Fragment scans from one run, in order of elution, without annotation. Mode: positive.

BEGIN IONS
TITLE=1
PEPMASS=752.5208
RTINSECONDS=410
752.5176 999
409.3028 272
735.5134 260
457.5542 234
735.4835 221
131.0685 208
167.0268 208
177.1157 201
693.3466 201
736.5059 201
559.3812 182
542.3589 175
749.4633 162
115.0323 156
END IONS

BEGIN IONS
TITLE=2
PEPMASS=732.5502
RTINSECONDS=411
732.5527 999
117.0861 373
131.0295 313
221.1450 231
729.3965 231
439.2622 224
629.4200 224
302.9447 216
306.8299 216
357.0704 216
107.0720 209
177.1116 201
211.0565 201
118.0920 194
END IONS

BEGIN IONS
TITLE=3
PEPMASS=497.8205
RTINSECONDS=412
89.0558 999
133.0845 978
305.1621 721
177.1105 666
486.8297 527
276.1482 500
232.1285 486
254.1442 409
221.1468 375
131.0668 354
326.2119 340
155.0997 326
371.2331 326
481.2691 305
END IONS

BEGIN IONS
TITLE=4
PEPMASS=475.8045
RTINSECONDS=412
89.0571 999
221.1396 993
467.2901 951
133.0840 769
210.1150 545
305.1648 303
348.2247 303
87.0403 285
370.2433 272
232.1235 266
337.2316 236
464.8148 236
327.1965 218
191.1041 212
END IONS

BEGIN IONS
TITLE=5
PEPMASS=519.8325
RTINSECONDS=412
133.0842 999
177.1110 661
519.8335 491
221.1378 381
283.1766 346
166.0880 329
276.1505 298
481.2652 259
89.0542 232
393.2094 228
353.2163 219
144.0723 202
239.1491 197
517.2082 193
END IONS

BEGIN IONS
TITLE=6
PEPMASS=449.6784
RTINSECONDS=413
449.6758 999
130.0473 779
412.1621 273
84.0394 206
76.0357 200
441.1604 157
441.6692 145
243.0380 118
312.1192 91
388.1493 91
440.6748 85
418.1570 83
385.6647 80
403.1505 79
END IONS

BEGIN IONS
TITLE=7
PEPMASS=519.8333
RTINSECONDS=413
177.1111 999
243.1497 738
221.1382 590
511.3277 580
232.1291 544
89.0535 518
210.1166 454
133.0825 410
511.8192 382
517.3550 364
481.2556 347
166.0862 297
503.3064 288
175.0959 279
END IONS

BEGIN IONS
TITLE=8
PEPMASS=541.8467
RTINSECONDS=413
133.0861 999
177.1144 924
199.1259 644
498.4968 457
89.0534 424
393.2231 349
188.1040 338
534.3326 328
525.2742 301
541.8474 295
131.0538 269
533.3456 263
166.0892 258
367.7548 258
END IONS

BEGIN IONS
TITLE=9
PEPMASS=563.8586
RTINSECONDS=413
177.1100 999
133.0829 632
89.0566 454
555.8481 367
525.2943 284
305.1623 241
254.1432 233
243.1476 229
221.1338 225
232.1322 205
556.3558 205
298.1794 194
300.1953 194
555.3430 194
END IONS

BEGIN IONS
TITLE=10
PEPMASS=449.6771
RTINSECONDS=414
449.6768 999
130.0463 739
441.1649 245
84.0411 198
412.1573 153
442.1683 144
385.1512 131
441.6671 127
312.1235 120
433.6647 118
273.1011 112
210.0594 110
142.0452 97
385.6619 88
END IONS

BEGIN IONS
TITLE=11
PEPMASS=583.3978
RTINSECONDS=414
581.3625 999
89.0552 279
575.3782 266
583.3925 240
259.2096 206
574.8766 201
577.8568 189
284.1079 171
166.0954 167
177.1123 159
243.1539 150
221.1526 146
451.1282 146
199.1224 141
END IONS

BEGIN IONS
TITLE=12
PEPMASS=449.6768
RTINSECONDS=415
449.6820 999
130.0505 751
441.6693 413
390.2233 303
177.1133 289
233.1061 234
292.3463 227
441.1638 227
254.1470 207
425.0370 207
255.0554 193
434.1260 193
282.1884 186
279.1551 179
END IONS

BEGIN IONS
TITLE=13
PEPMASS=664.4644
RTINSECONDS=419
664.4703 999
647.4425 201
89.0551 162
252.0658 142
648.4478 138
213.0276 126
204.0110 122
188.1031 118
145.0590 107
353.2122 107
551.0716 107
568.2217 103
472.7375 99
339.1610 95
END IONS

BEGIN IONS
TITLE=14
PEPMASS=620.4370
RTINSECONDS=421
620.4437 999
617.3649 280
604.4241 228
353.6766 198
603.4036 198
175.0887 151
603.4633 142
279.9629 138
423.0844 129
89.0548 121
232.1277 116
450.1790 116
519.3116 116
608.8212 116
END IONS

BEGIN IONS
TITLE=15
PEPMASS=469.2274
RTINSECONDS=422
460.2253 999
469.2309 281
460.7188 274
359.1988 257
322.1235 250
299.1148 229
453.3052 134
357.1540 116
137.0991 109
466.2816 109
210.1177 102
308.9089 95
331.1140 91
444.2001 88
END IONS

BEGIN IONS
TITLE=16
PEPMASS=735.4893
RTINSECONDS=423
735.4875 999
414.9880 106
534.8693 106
219.1319 80
537.3435 80
117.0838 72
502.8905 72
607.4020 72
476.3301 70
525.8544 70
717.4086 70
225.0689 68
366.9915 68
400.1706 68
END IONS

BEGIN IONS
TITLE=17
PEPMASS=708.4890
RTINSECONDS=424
708.4985 999
89.0569 231
692.4799 214
543.3602 176
456.2577 151
706.4064 147
133.0829 143
233.1881 134
251.1805 134
579.3451 134
414.3506 130
619.6554 130
691.4647 130
687.5067 126
END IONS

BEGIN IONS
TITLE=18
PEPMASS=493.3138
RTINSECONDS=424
493.3121 999
184.0707 138
459.3412 126
491.3069 123
267.1583 111
490.3525 111
473.2991 108
474.3039 105
254.9538 102
435.2331 102
490.2681 102
475.3098 99
282.0813 93
305.1676 90
END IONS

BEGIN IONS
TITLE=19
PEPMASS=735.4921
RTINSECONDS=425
735.4907 999
666.2328 66
686.0655 66
207.1379 64
539.4455 64
471.1045 58
561.1165 58
436.2727 55
602.9947 55
731.4255 55
164.1250 53
87.0407 51
279.1510 51
291.2127 51
END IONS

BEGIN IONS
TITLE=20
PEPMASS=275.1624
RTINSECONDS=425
275.1629 999
254.0708 117
254.0063 78
188.9215 75
259.1912 72
262.9779 67
184.0147 61
149.0148 58
214.9618 55
167.0232 53
182.9968 44
END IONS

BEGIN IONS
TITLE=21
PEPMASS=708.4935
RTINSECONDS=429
708.4883 999
277.2000 130
668.1035 126
309.1917 117
329.1070 112
657.9371 112
315.1874 108
327.0236 108
547.4749 108
131.0608 95
211.1332 95
301.0728 95
303.9117 95
436.8007 90
END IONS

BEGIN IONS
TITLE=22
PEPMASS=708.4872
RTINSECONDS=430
708.4902 999
691.4457 339
89.0566 305
177.1134 176
172.0255 155
368.9448 155
499.0827 150
674.4575 150
165.0944 138
511.2285 138
693.3353 130
379.1715 125
440.1918 125
569.2878 125
END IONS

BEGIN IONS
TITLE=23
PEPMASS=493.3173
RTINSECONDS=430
493.3139 999
485.2454 144
262.0490 133
232.1311 130
331.9364 115
317.1756 111
448.9972 107
462.1625 107
227.9896 104
136.0117 96
417.0786 96
356.8643 92
380.8878 89
417.3260 89
END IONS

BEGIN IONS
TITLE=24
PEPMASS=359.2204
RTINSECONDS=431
359.2211 999
125.0958 32
341.2493 27
328.9300 23
334.8896 23
332.9694 22
307.0941 21
194.1251 20
166.0950 19
306.9680 18
126.0564 17
353.8945 17
249.1372 16
347.0492 15
END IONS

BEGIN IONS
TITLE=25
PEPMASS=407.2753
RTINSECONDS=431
407.2810 999
405.2602 620
245.9584 153
106.0362 93
362.1757 93
285.8190 86
179.1100 83
230.9841 80
180.1102 70
359.2458 66
367.1730 66
359.9762 63
332.9910 60
271.0812 50
END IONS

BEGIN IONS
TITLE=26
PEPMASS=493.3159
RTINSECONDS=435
493.3192 999
470.9325 112
104.1026 94
423.9023 92
433.5111 86
425.1260 80
206.0394 77
239.1626 77
478.3315 77
113.1290 74
191.0253 74
451.2458 74
163.1016 72
433.0052 69
END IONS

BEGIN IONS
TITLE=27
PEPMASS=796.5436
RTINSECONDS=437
796.5512 999
133.0846 180
792.4142 91
782.8088 84
121.0975 73
409.2257 71
178.1521 68
794.5238 66
136.9228 62
352.1731 62
619.0101 62
411.1961 59
616.9041 59
165.0843 55
END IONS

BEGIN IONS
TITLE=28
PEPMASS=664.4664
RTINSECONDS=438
664.4661 999
277.2136 207
233.2072 200
193.1217 194
89.0591 180
535.2937 149
648.4467 149
177.1098 138
494.9413 118
96.0859 111
283.1422 111
661.4477 100
234.0391 97
272.9489 93
END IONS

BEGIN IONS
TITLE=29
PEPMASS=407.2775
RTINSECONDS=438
405.2674 999
407.2821 428
261.1479 159
309.0469 148
329.1906 140
203.1251 125
342.1804 125
295.9647 117
349.9128 114
274.1793 102
219.0557 98
327.6565 98
194.9219 95
254.9093 95
END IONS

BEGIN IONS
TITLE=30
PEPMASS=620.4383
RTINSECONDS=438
620.4454 999
603.4155 540
277.2160 292
233.1951 199
133.0880 164
89.0575 152
604.4144 129
272.9456 96
447.2632 89
617.3759 87
237.0545 84
234.1956 82
605.4227 82
121.0589 80
END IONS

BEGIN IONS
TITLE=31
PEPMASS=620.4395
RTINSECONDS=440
620.4385 999
603.4144 241
604.4120 139
233.1902 128
277.2210 86
617.3631 83
134.0870 80
89.0561 70
147.0783 62
166.0880 49
605.4294 49
550.4000 47
208.8924 46
323.1178 46
END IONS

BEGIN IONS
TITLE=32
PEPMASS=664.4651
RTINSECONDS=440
664.4667 999
647.4474 500
661.4083 211
89.0552 165
233.1938 165
647.3889 141
121.0641 106
328.1898 95
234.1819 91
546.7796 91
115.0325 88
662.4128 84
147.0786 81
278.2209 77
END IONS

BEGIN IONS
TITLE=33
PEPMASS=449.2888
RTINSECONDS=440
449.2949 999
412.6666 121
188.0302 109
243.0514 109
202.0547 106
383.2816 102
269.0964 94
267.1543 90
411.2468 90
133.0839 83
244.8716 83
447.2305 83
130.0367 75
403.2209 75
END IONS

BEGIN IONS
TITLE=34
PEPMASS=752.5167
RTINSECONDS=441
752.5195 999
473.2726 167
735.4935 149
749.4648 149
128.0610 115
300.0606 115
602.9334 115
735.4336 115
171.0362 111
199.1488 108
207.9015 104
543.3382 104
426.1194 100
119.0841 97
END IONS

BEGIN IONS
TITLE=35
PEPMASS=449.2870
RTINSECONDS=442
449.2920 999
342.8517 97
336.0987 91
411.0765 91
207.1404 81
208.0478 81
302.9124 81
410.0344 81
369.3732 78
133.1089 74
447.3145 74
225.0621 71
354.9420 71
430.2635 71
END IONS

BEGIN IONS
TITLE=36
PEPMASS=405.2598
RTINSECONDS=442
405.2604 999
278.9326 135
361.1465 120
191.0983 112
297.1050 108
179.1051 104
277.2192 104
277.8532 100
322.9195 100
177.0483 89
220.9421 89
121.0619 85
171.0616 85
119.9513 81
END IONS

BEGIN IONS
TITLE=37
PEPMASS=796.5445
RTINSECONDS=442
796.5468 999
89.0561 200
779.5007 197
147.0798 134
177.1175 102
121.0999 98
258.2640 95
277.2145 92
312.2864 92
792.4844 92
292.9021 88
319.2192 88
480.2462 88
482.0311 88
END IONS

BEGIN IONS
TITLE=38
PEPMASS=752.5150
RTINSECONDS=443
752.5195 999
133.0842 107
750.4691 97
233.1881 89
735.4836 88
277.2225 80
633.3941 47
491.2310 45
132.8875 44
229.1976 44
736.4982 42
135.0780 41
165.1001 38
355.2297 37
END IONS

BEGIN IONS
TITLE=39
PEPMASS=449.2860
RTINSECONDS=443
449.2842 999
223.0671 119
225.0415 113
359.0253 71
424.0397 66
349.1666 62
406.7193 57
352.1530 55
416.0280 55
320.2029 53
336.8821 53
172.9819 51
301.8383 51
359.2429 51
END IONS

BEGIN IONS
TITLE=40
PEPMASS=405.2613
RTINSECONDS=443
405.2634 999
284.9035 114
156.0344 111
403.2161 102
188.9210 87
318.1179 84
321.1838 77
295.9840 74
132.9867 65
334.6530 65
323.0179 59
403.0659 59
272.9868 56
385.3125 49
END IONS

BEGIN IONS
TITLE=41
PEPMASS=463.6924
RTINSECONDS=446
463.6929 999
130.0470 535
426.1747 252
416.1680 225
455.1753 185
426.6802 175
459.2138 151
177.0314 135
455.6913 132
252.0952 127
243.0472 125
383.1585 125
460.2378 122
399.6715 119
END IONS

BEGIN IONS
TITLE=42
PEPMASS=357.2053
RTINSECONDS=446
357.2059 999
193.1230 103
109.1009 96
146.0773 93
168.1095 90
265.2589 86
321.9215 86
215.0717 72
227.1226 69
129.0304 62
268.9333 62
308.9100 55
312.0031 55
288.9251 41
END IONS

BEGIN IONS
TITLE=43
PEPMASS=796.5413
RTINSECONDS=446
796.5477 999
87.0385 166
233.2041 137
89.0542 115
702.2690 88
793.5214 81
384.8484 73
779.5140 73
701.3889 71
439.1443 69
764.3298 69
749.0352 66
794.5234 66
782.5433 64
END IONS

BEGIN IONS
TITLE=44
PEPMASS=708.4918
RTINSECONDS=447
708.4939 999
133.0827 179
691.4530 135
89.0583 129
233.1879 129
692.4617 107
283.1765 73
275.2239 67
277.2162 65
278.2235 63
475.8860 51
255.1628 48
159.1139 47
165.0894 47
END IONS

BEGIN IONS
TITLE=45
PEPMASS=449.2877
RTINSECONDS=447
449.2892 999
190.0764 79
427.1478 68
237.0298 62
284.1074 60
188.0645 55
287.0242 55
162.9218 53
233.1894 51
356.9707 51
375.0646 51
182.0924 49
271.1501 49
119.0467 47
END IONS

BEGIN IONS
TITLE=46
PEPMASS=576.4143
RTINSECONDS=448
576.4135 999
559.3842 372
233.1891 169
560.3978 145
133.0826 133
277.2154 115
89.0546 88
165.0897 88
177.1115 76
321.2448 62
447.2579 57
87.0379 55
259.2324 39
193.9127 37
END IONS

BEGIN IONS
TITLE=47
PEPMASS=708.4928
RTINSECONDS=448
708.4936 999
177.1116 125
691.4584 123
89.0559 115
692.4812 98
133.0819 71
234.1962 62
277.1840 59
171.0678 58
277.2161 57
669.4196 48
87.0426 47
147.0715 45
321.2476 45
END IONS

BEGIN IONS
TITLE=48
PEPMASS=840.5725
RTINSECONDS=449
840.5717 999
823.5350 280
133.0856 266
277.2138 215
233.1953 174
89.0556 170
349.2429 151
465.2714 142
149.0984 137
228.1638 137
267.0952 137
281.1398 128
681.9161 128
121.0577 119
END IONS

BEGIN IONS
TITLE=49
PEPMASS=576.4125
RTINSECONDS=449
576.4137 999
559.3892 439
233.1923 274
89.0557 268
121.0636 157
133.0833 139
560.3822 135
177.1081 89
447.2635 78
309.1881 56
327.2084 54
277.2153 51
278.2213 51
279.1614 49
END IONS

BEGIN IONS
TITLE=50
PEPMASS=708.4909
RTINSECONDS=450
708.4934 999
233.1909 207
691.4619 162
133.0834 152
89.0572 144
277.2172 90
147.0748 46
692.4724 42
165.0900 37
693.4776 36
463.3241 34
309.1884 32
357.2010 32
121.0578 31
END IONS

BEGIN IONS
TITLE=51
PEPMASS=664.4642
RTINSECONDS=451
664.4649 999
647.4391 220
277.2163 164
233.1900 149
133.0833 122
89.0556 97
648.4361 80
177.1100 53
165.0893 42
121.0615 37
221.1360 32
278.2185 29
147.0801 26
535.3229 25
END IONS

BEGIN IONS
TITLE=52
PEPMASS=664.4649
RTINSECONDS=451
664.4656 999
647.4402 250
233.1905 149
277.2164 147
133.0838 104
648.4431 96
89.0555 93
177.1116 58
121.0622 54
165.0903 53
147.0800 42
234.1908 30
535.3110 23
87.0388 23
END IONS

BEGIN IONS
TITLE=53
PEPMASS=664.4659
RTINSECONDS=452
664.4655 999
647.4407 200
233.1903 144
277.2176 118
133.0832 110
648.4416 108
89.0557 88
177.1118 41
121.0627 36
147.0789 32
165.0899 29
278.2206 26
234.1958 20
535.3138 19
END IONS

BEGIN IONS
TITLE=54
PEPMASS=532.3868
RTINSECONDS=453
532.3875 999
515.3605 702
516.3633 242
403.2344 183
277.2177 151
133.0842 148
233.1903 144
89.0558 108
121.0623 78
165.0901 60
177.1109 58
517.3669 40
278.2209 39
404.2367 38
END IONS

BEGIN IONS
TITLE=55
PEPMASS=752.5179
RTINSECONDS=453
752.5178 999
233.1895 174
735.4904 130
277.2175 109
89.0560 102
133.0835 99
736.4944 54
177.1126 45
121.0619 36
147.0806 31
321.2399 24
165.0909 22
87.0402 20
278.2191 20
END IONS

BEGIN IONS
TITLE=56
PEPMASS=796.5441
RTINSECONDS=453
796.5441 999
233.1898 152
779.5161 117
277.2183 101
133.0840 97
89.0561 84
780.5275 71
177.1095 33
165.0900 33
121.0630 26
87.0399 26
353.2150 25
278.2203 23
175.0944 22
END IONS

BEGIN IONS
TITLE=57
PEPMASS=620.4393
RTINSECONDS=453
620.4394 999
603.4125 284
604.4146 111
277.2176 81
233.1898 74
133.0841 68
89.0559 50
177.1115 39
491.2873 25
165.0907 23
121.0618 20
278.2218 18
321.2464 18
147.0795 17
END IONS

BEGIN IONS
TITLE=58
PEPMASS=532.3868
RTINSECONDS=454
532.3860 999
515.3596 693
516.3632 216
233.1914 209
403.2354 184
277.2173 161
89.0557 150
133.0841 122
121.0622 104
165.0903 76
177.1133 66
278.2209 52
517.3665 43
147.0788 39
END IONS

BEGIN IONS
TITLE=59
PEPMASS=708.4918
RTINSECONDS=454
708.4912 999
691.4642 159
233.1912 145
133.0831 140
89.0556 123
277.2172 121
692.4683 96
121.0619 50
177.1112 41
147.0786 37
165.0890 34
278.2186 28
87.0405 26
234.1931 24
END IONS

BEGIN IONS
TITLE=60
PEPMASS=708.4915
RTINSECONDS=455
708.4921 999
691.4635 168
233.1898 162
277.2149 115
133.0826 99
89.0557 78
692.4641 77
165.0874 36
87.0397 33
147.0796 31
121.0617 28
177.1123 28
278.2202 20
693.4648 19
END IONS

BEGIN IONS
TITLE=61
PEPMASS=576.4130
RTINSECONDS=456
576.4136 999
559.3861 432
560.3904 143
233.1908 82
133.0833 77
447.2607 64
177.1105 57
277.2167 57
89.0558 50
121.0627 32
165.0903 28
321.2437 21
278.2202 21
561.3932 20
END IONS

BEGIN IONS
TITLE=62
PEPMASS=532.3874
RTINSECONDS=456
532.3859 999
515.3596 719
516.3622 211
403.2343 208
133.0839 175
233.1908 149
277.2169 122
89.0560 121
121.0612 111
165.0892 102
177.1115 55
517.3674 41
147.0797 40
321.2448 39
END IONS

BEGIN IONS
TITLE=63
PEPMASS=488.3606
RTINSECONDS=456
471.3326 999
488.3600 854
359.2079 511
472.3353 234
277.2171 205
133.0836 185
233.1907 181
165.0891 144
89.0566 133
121.0613 103
147.0793 73
360.2095 59
177.1111 57
473.3378 56
END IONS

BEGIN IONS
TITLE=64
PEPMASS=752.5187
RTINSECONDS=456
752.5181 999
233.1907 161
735.4931 159
277.2168 109
133.0833 103
89.0567 99
736.4970 64
177.1116 45
147.0780 39
234.1910 32
165.0907 31
737.5167 26
121.0588 24
87.0385 22
END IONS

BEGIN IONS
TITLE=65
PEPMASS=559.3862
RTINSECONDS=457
559.3898 999
177.1140 502
133.0821 421
447.2621 266
277.2151 220
233.1886 185
89.0559 164
321.2444 134
121.0617 121
448.2672 103
134.0888 93
234.1938 93
297.1686 84
147.0782 77
END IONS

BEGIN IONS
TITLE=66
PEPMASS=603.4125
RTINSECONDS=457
603.4123 999
133.0843 395
277.2174 355
89.0557 304
233.1890 290
121.0615 237
491.2896 222
177.1134 180
278.2223 149
321.2438 146
583.4495 101
178.1142 94
255.1608 88
253.1451 85
END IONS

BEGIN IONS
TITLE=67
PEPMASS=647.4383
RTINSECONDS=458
647.4396 999
133.0827 781
89.0553 704
177.1108 422
233.1929 417
277.2147 380
321.2425 267
221.1347 163
328.2059 148
87.0366 137
150.0647 124
644.3791 124
278.2050 119
163.1080 116
END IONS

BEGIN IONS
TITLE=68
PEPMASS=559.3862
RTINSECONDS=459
559.3872 999
133.0834 755
447.2630 574
177.1116 428
89.0570 423
321.2443 384
277.2139 362
233.1910 275
278.2192 205
259.2097 192
209.1190 190
221.1382 179
147.0804 131
90.0585 107
END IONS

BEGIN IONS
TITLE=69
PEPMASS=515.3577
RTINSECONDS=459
515.3608 999
121.0646 285
403.2366 252
233.1941 249
133.0834 182
177.1100 180
277.2098 145
452.7726 139
209.1150 117
404.2390 92
149.0167 70
89.0539 65
343.6924 64
221.1364 62
END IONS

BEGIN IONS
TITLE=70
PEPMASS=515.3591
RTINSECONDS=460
515.3600 999
133.0832 965
403.2372 711
277.2163 563
177.1118 395
404.2404 326
233.1971 285
321.2409 223
359.2152 203
121.0613 196
405.2379 158
479.2868 158
135.0918 148
253.1416 144
END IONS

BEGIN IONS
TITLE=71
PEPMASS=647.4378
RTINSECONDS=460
647.4394 999
277.2159 806
177.1081 752
133.0844 663
233.1954 539
147.0775 490
221.1371 465
89.0572 455
535.3152 396
121.0605 356
209.1176 331
234.1983 292
165.0880 218
536.3328 218
END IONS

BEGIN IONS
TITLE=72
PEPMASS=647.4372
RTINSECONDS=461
647.4407 999
89.0562 717
133.0827 678
277.2198 541
177.1122 521
233.1898 364
535.3112 216
131.0677 196
321.2460 168
278.2267 151
178.1126 145
221.1394 128
87.0376 125
644.3719 125
END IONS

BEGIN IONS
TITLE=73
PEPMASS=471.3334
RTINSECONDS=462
359.2090 999
471.3350 757
133.0836 440
233.1899 360
277.2129 297
321.2431 242
177.1133 204
165.0918 193
360.2151 167
440.2401 132
89.0544 127
464.8284 115
303.2422 104
124.0782 98
END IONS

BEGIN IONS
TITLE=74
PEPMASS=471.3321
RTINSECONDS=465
359.2096 999
133.0816 538
471.3371 534
89.0538 462
165.0938 429
177.1109 321
360.2082 299
233.1826 249
121.0612 238
361.2148 213
277.2134 184
229.0777 133
163.0748 130
410.0961 126
END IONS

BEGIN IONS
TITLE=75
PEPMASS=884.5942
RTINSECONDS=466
884.5970 999
233.1895 211
133.0831 94
89.0569 90
277.2185 70
147.0764 62
361.2341 61
372.9669 61
271.1547 57
485.2956 55
792.1224 55
329.0265 51
758.8796 50
283.1747 46
END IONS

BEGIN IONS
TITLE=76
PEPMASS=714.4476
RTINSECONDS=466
714.4490 999
711.4800 62
710.4972 50
479.2497 42
259.2068 42
464.2560 37
133.0835 34
613.1098 33
375.1979 31
694.4479 31
141.0520 29
333.2456 28
199.0935 26
175.0938 25
END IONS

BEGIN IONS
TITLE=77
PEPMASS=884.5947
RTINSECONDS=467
884.5986 999
233.1919 218
277.2254 130
867.5756 124
867.5104 118
165.0897 99
301.1584 73
89.0593 69
133.0797 69
818.8488 67
109.0127 63
207.0602 63
147.0837 59
215.0870 59
END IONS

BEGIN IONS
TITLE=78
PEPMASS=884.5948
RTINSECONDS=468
884.6017 999
867.5582 98
233.1845 92
298.0139 92
277.2119 79
133.0788 71
87.0335 63
526.8413 63
551.3091 63
753.0005 63
121.0605 60
745.3577 58
552.3243 56
567.2786 54
END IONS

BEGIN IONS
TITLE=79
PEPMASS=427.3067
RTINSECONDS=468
315.1839 999
427.3067 185
277.2186 150
365.1772 136
121.0616 99
133.0803 95
166.0892 95
173.0984 83
253.1409 79
139.0466 76
316.1880 74
401.4952 74
315.1004 69
387.2600 69
END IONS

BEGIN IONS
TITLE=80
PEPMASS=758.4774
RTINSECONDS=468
758.4739 999
199.0966 75
754.5231 68
754.4852 39
259.1198 31
243.1215 31
741.3409 27
171.0636 26
331.1715 26
435.2167 26
233.1870 24
234.2039 23
438.8419 23
756.5466 23
END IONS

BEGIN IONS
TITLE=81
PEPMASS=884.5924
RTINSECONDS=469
884.5940 999
867.5630 121
173.0993 94
277.2165 77
503.3155 68
89.0515 62
121.0630 62
217.1086 62
623.2660 62
881.4495 62
233.1706 57
695.1789 57
147.0772 55
646.1002 53
END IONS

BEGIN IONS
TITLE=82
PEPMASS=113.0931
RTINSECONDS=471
113.0929 999
93.0140 152
98.9753 124
89.9999 120
END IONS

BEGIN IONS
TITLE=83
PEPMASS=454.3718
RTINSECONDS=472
437.3463 999
133.0840 385
283.1792 372
89.0562 345
454.3703 296
438.3567 269
304.1657 184
107.0671 179
188.1019 179
91.0697 170
200.2066 157
196.0895 152
248.1306 148
215.0916 143
END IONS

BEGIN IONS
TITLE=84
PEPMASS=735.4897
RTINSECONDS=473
735.4933 999
133.0856 359
233.1923 356
89.0559 333
221.1405 235
131.0690 172
165.0969 158
191.1073 152
303.2290 152
277.2178 135
195.1280 132
475.3162 129
623.3602 115
732.4384 109
END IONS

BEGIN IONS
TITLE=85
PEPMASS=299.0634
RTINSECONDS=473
299.0596 999
283.0309 306
285.0329 145
164.9819 137
195.1217 129
267.0123 121
145.0169 114
265.0393 114
168.2165 106
163.1070 94
236.1659 86
229.0034 82
167.0160 78
199.1100 71
END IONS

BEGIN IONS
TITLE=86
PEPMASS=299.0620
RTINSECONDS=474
299.0618 999
283.0300 226
162.1043 184
250.9456 184
177.1180 165
241.0183 146
149.0219 141
284.0502 137
214.9904 118
216.8600 113
266.9657 113
269.0149 113
284.0090 113
179.9379 104
END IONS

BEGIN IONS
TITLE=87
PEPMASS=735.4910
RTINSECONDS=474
735.4946 999
89.0560 563
233.1871 444
177.1092 334
133.0825 277
397.2485 257
277.2087 249
669.4211 184
731.4356 167
322.2472 163
179.1205 143
147.0799 130
165.0981 130
371.9709 130
END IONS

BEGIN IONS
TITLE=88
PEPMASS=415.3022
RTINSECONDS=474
415.3034 999
412.7497 169
413.2453 147
121.0637 100
321.0657 100
406.7486 94
249.0929 91
192.8878 87
400.7908 87
181.1203 81
252.1316 81
279.0524 81
386.8853 81
125.0972 78
END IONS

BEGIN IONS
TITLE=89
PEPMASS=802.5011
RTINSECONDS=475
802.5029 999
798.5471 261
233.1878 58
375.2023 47
241.2043 46
215.0997 45
741.6057 40
800.7937 39
278.2245 37
333.2678 37
95.0791 35
625.4356 35
147.0603 31
227.1252 31
END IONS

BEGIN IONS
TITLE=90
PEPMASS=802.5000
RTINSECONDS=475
802.5040 999
798.5524 145
799.5609 56
288.1524 52
315.1701 51
216.0988 46
233.1965 43
287.1442 43
391.1979 43
628.5026 42
297.1900 41
376.3375 41
271.1510 38
640.1107 38
END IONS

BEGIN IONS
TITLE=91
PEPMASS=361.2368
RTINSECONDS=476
361.2368 999
359.2213 220
256.9928 38
214.9580 37
274.1221 30
235.0096 29
209.1049 28
233.1840 27
306.0130 24
222.9865 23
203.9899 22
301.1386 22
297.9186 21
302.8885 20
END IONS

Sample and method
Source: Citrus sinensis
Instrument: maXis 4G
Extract: ethanol (100%)
Material: leaf
Title: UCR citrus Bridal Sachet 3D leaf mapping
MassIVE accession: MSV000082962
